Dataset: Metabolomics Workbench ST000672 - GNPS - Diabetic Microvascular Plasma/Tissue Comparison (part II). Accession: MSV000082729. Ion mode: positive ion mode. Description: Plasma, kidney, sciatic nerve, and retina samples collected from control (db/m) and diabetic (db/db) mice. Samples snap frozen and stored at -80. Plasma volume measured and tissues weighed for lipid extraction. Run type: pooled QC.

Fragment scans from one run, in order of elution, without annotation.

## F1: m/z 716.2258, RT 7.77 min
312.9884 [140]
326.9667 [149]
341.0190 [123]
357.0554 [101]
372.9879 [215]
386.9720 [299]
400.9845 [167]
401.0179 [92]
417.0558 [105]
446.9690 [327]
460.9873 [101]
507.0537 [86]
699.1913 [130]
716.2258 [999]

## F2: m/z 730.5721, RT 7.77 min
184.0726 [64]
339.2889 [248]
364.2561 [29]
388.9640 [30]
392.2893 [131]
403.0153 [19]
420.3259 [15]
446.9343 [15]
463.0135 [21]
463.0343 [25]
476.9881 [21]
589.5577 [103]
728.2404 [17]
730.5742 [999]

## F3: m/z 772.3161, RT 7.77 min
184.0726 [596]
326.9703 [136]
341.0168 [124]
386.9773 [138]
400.9792 [221]
460.9440 [249]
461.0224 [220]
475.0014 [999]
520.9487 [123]
549.0549 [605]
593.1186 [148]
631.6164 [141]
651.0856 [121]
653.1781 [216]

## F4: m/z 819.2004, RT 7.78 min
184.0716 [241]
312.9833 [120]
326.9698 [162]
372.9889 [105]
387.9615 [123]
521.9561 [113]
581.9570 [107]
636.6238 [210]
656.0208 [133]
760.5480 [151]
760.5919 [229]
760.6264 [306]
761.5903 [648]
819.2026 [999]

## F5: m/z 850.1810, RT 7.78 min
184.0729 [253]
312.9885 [313]
341.0168 [268]
355.0707 [740]
356.0740 [347]
357.0671 [429]
371.1034 [732]
373.0991 [474]
386.9662 [348]
429.0888 [301]
445.1143 [342]
446.9724 [263]
447.1239 [359]
850.1765 [999]

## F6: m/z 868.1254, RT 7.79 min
184.0753 [133]
432.9899 [135]
446.9648 [110]
460.9472 [139]
594.9353 [202]
640.9035 [105]
654.9431 [160]
714.9529 [194]
809.5319 [381]
809.5644 [241]
810.5972 [537]
810.6246 [245]
838.1118 [150]
868.1301 [999]

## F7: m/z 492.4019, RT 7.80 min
60.0857 [57]
100.1145 [24]
101.1120 [37]
102.1294 [999]
149.0239 [28]
251.0409 [23]
307.1067 [42]
363.1703 [135]
391.2761 [57]
411.1025 [33]
419.2393 [141]
475.2926 [265]
475.3242 [21]
492.4067 [502]

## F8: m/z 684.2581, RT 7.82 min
73.0489 [27]
147.0645 [52]
207.0311 [116]
221.0848 [187]
266.9999 [90]
281.0504 [118]
295.1046 [50]
341.0179 [628]
355.0696 [387]
386.9645 [36]
400.9819 [100]
401.0095 [44]
429.0872 [999]
489.0498 [44]

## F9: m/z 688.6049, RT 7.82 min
123.1171 [34]
177.1077 [33]
239.2361 [35]
313.2737 [148]
341.3032 [189]
369.3567 [37]
387.3141 [64]
415.3433 [48]
503.2908 [46]
579.5306 [85]
653.5689 [999]
671.5423 [41]
671.5940 [55]
688.6008 [426]

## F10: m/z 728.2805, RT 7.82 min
386.9683 [534]
400.9874 [321]
401.0175 [109]
446.9240 [55]
460.9605 [77]
461.0225 [542]
474.9990 [412]
505.0855 [61]
506.9743 [59]
535.0792 [307]
549.0543 [172]
595.1394 [184]
668.4905 [50]
728.2776 [999]

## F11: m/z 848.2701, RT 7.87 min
184.0723 [73]
223.0627 [21]
266.9980 [48]
281.0511 [83]
297.0819 [31]
341.0166 [135]
355.0691 [357]
371.1004 [396]
415.0326 [16]
429.0875 [166]
445.1182 [251]
503.1033 [26]
519.1393 [45]
848.2699 [999]

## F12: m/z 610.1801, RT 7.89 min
73.0480 [20]
147.0639 [17]
207.0327 [24]
221.0837 [109]
267.0006 [89]
281.0505 [123]
326.9626 [24]
341.0247 [18]
355.0700 [485]
371.1071 [18]
400.9824 [56]
415.0380 [28]
489.0581 [32]
610.1831 [999]

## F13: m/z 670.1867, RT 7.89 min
100.1124 [18]
147.0595 [17]
207.0262 [23]
221.0845 [57]
266.9975 [37]
281.0548 [39]
295.0983 [26]
324.9848 [12]
341.0193 [213]
341.0550 [13]
355.0679 [145]
429.0882 [211]
668.0682 [18]
670.1837 [999]

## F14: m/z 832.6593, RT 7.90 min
184.0730 [51]
446.3336 [20]
559.4030 [19]
577.5125 [28]
612.5991 [16]
626.5865 [18]
627.5357 [17]
649.5181 [129]
691.6034 [75]
750.5720 [18]
773.5076 [139]
774.6339 [53]
829.9609 [21]
832.6556 [999]

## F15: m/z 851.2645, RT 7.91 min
184.0736 [86]
341.0191 [38]
343.0184 [33]
355.0680 [73]
356.0678 [61]
357.0717 [55]
358.0673 [33]
371.1002 [59]
372.1003 [53]
373.0968 [69]
446.1194 [46]
448.1187 [45]
792.5623 [228]
851.2675 [999]

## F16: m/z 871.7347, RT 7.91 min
184.0724 [167]
643.5916 [38]
688.5771 [21]
784.6035 [78]
788.6107 [20]
811.6500 [39]
812.5628 [191]
813.6791 [999]
871.7248 [189]

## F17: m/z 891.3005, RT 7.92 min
184.0741 [124]
387.9716 [70]
520.9646 [53]
521.9482 [70]
581.9352 [82]
595.9701 [51]
596.0270 [72]
655.9323 [40]
760.5880 [45]
803.6516 [50]
804.6366 [81]
809.6299 [63]
809.6617 [56]
891.2952 [999]

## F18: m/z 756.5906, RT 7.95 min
184.0731 [74]
306.2815 [9]
322.3509 [7]
335.3344 [11]
337.2736 [174]
392.2897 [8]
397.2870 [6]
420.3247 [146]
460.2760 [11]
465.3550 [8]
577.5123 [24]
615.5593 [43]
615.5803 [39]
756.5839 [999]

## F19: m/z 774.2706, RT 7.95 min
184.0733 [999]
252.9866 [68]
312.9865 [105]
327.0421 [76]
341.0186 [76]
386.9697 [170]
401.0121 [79]
446.9720 [249]
460.9578 [303]
475.0056 [84]
521.0217 [137]
535.0142 [78]
633.5887 [125]
774.2603 [998]

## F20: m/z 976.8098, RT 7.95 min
149.0245 [99]
167.0365 [70]
279.1569 [55]
326.9592 [40]
391.2829 [999]
551.4711 [35]
551.5063 [605]
577.5218 [97]
586.5357 [160]
916.6342 [45]
941.6794 [23]
959.5952 [68]
976.8184 [351]

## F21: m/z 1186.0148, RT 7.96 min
591.4949 [422]
617.5102 [999]
1186.0161 [343]

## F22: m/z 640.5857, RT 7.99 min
338.2758 [20]
339.2901 [189]
340.2935 [324]
341.2965 [249]
342.3071 [16]
604.5306 [29]
605.5400 [653]
623.5520 [88]
640.5809 [999]

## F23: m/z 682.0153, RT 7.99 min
88.0733 [58]
88.1124 [333]
496.2765 [230]
552.3188 [460]
605.1996 [203]
609.3960 [153]
664.4547 [452]
664.4795 [106]
665.4535 [999]
665.4899 [106]

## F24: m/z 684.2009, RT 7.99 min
147.0656 [60]
207.0321 [112]
221.0847 [186]
266.9991 [99]
281.0512 [132]
295.1030 [48]
324.9863 [39]
341.0176 [498]
355.0702 [407]
400.9843 [94]
429.0883 [822]
475.0036 [33]
489.0549 [40]
684.2007 [999]

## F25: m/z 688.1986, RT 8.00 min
223.0824 [25]
341.0183 [32]
342.0189 [38]
343.0161 [106]
344.0176 [50]
345.0126 [53]
357.0681 [63]
358.0684 [28]
359.0660 [29]
430.0879 [32]
431.0865 [134]
432.0862 [81]
433.0851 [128]
688.1991 [999]

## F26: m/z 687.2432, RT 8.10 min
221.0848 [193]
222.0839 [163]
341.0186 [354]
342.0184 [453]
343.0160 [558]
344.0172 [416]
355.0723 [203]
356.0706 [325]
357.0680 [370]
358.0674 [291]
429.0879 [248]
430.0900 [573]
431.0860 [792]
432.0869 [999]

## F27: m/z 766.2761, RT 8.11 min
83.0890 [15]
100.1131 [163]
184.0700 [13]
467.3696 [10]
493.3690 [30]
577.5127 [26]
580.5472 [13]
581.5480 [11]
666.6347 [11]
667.6409 [24]
707.5013 [29]
707.5222 [15]
749.5249 [13]
766.2778 [999]

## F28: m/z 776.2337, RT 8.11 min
184.0722 [171]
312.9886 [81]
326.9685 [63]
357.0661 [82]
372.9919 [104]
386.9696 [159]
387.0370 [72]
400.9883 [105]
401.0194 [72]
432.9878 [68]
446.9708 [194]
520.9511 [74]
521.0195 [88]
776.2247 [999]

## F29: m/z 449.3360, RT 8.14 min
59.0630 [739]
350.3411 [18]
366.2079 [17]
386.9641 [31]
419.3286 [24]
449.3365 [999]

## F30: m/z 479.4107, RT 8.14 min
88.1136 [999]
89.1168 [223]
420.3199 [20]
